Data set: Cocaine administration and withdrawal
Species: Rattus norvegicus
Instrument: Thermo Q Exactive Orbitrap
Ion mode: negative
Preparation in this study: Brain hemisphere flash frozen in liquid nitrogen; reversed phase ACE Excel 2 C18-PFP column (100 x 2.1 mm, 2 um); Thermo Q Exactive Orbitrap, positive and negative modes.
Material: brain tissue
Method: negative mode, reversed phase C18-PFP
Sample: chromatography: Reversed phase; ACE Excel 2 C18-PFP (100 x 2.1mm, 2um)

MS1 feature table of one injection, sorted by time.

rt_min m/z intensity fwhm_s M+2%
5.52 863.4 6.2e3 7 -
5.53 652.3 2.5e4 6 -
5.53 517.5 2.2e4 4 -
5.53 618.2 1.7e4 3 -
5.53 938.5 1.6e4 4 -
5.53 701.4 1.6e4 7 -
5.53 673.0 1.5e4 3 -
5.53 685.5 1.2e4 2 -
5.53 665.2 1.2e4 2 -
5.53 981.4 1.1e4 5 -
5.53 918.2 1.1e4 5 -
5.53 237.3 1.1e4 3 -
5.53 763.7 1.0e4 5 -
5.53 629.3 9.8e3 5 -
5.53 639.1 9.7e3 3 -
5.53 435.6 8.9e3 2 -
5.53 927.2 8.6e3 5 -
5.53 941.2 8.0e3 3 -
5.53 971.9 7.7e3 4 -
5.53 721.8 7.2e3 3 -
5.53 949.5 6.4e3 4 -
5.53 467.3 6.4e3 2 -
5.53 740.3 6.0e3 4 -
5.53 512.8 5.9e3 5 -
5.54 254.4 2.4e4 5 -
5.54 854.3 1.2e4 5 -
5.54 532.9 1.0e4 2 -
5.54 373.3 9.8e3 4 -
5.54 829.7 6.5e3 2 -
5.54 375.3 6.1e3 4 -
5.54 298.5 6.1e3 4 -
5.54 876.5 3.5e4 2 -
5.54 660.8 2.9e4 2 -
5.54 580.1 2.4e4 2 -
5.54 382.1 2.3e4 2 -
5.54 870.5 2.1e4 2 -
5.54 680.7 1.5e4 3 -
5.54 372.3 1.5e4 2 -
5.54 895.2 1.3e4 3 -
5.54 750.5 1.3e4 4 -
5.54 383.1 1.1e4 3 -
5.54 951.5 9.8e3 3 -
5.54 630.5 8.8e3 5 -
5.54 732.6 7.3e3 2 -
5.54 462.4 7.2e3 3 -
5.54 251.1 7.1e3 4 -
5.54 564.6 6.2e3 3 -
5.54 969.4 6.1e3 4 -
5.54 676.5 6.1e3 4 -
5.55 833.4 2.6e4 6 -
5.55 594.0 2.3e4 2 -
5.55 857.5 1.8e4 2 -
5.55 499.7 1.6e4 4 -
5.55 915.1 1.5e4 4 -
5.55 941.9 1.0e4 3 -
5.55 921.4 8.3e3 4 -
5.55 815.4 8.0e3 5 -
5.55 778.9 7.9e3 4 -
5.55 867.5 7.9e3 2 -
5.55 775.5 7.5e3 3 -
5.55 749.6 7.4e3 3 -
5.55 173.0 6.3e3 4 -
5.55 465.4 5.9e3 2 -
5.56 712.5 2.2e4 7 -
5.56 605.9 2.1e4 3 -
5.56 930.2 2.1e4 6 -
5.56 858.5 1.7e4 4 -
5.56 718.8 1.6e4 5 -
5.56 583.1 1.4e4 3 -
5.56 340.6 1.2e4 4 -
5.56 844.3 1.2e4 6 -
5.56 654.3 1.0e4 6 -
5.56 895.8 1.0e4 4 -
5.56 754.7 8.6e3 2 -
5.56 553.6 7.5e3 3 -
5.56 888.3 2.9e4 5 -
5.56 912.4 1.2e4 2 -
5.56 911.3 1.0e4 3 -
5.56 518.5 1.0e4 5 -
5.56 748.6 9.5e3 2 -
5.56 814.4 9.1e3 3 -
5.56 816.2 8.1e3 4 -
5.56 727.6 6.9e3 6 -
5.57 394.4 3.4e4 3 -
5.57 614.1 2.7e4 2 -
5.57 227.3 2.4e4 2 -
5.57 433.4 2.0e4 3 -
5.57 788.8 2.0e4 2 -
5.57 387.3 1.6e4 2 -
5.57 711.6 1.3e4 4 -
5.57 272.8 1.1e4 2 -
5.57 691.6 1.1e4 5 -
5.57 961.1 1.0e4 4 -
5.57 410.2 8.5e3 4 -
5.57 799.5 7.7e3 4 -
5.57 880.8 7.6e3 3 -
5.57 739.5 7.5e3 5 -
5.57 986.5 7.4e3 2 -
5.58 764.8 3.5e4 3 -
5.58 954.2 3.3e4 2 -
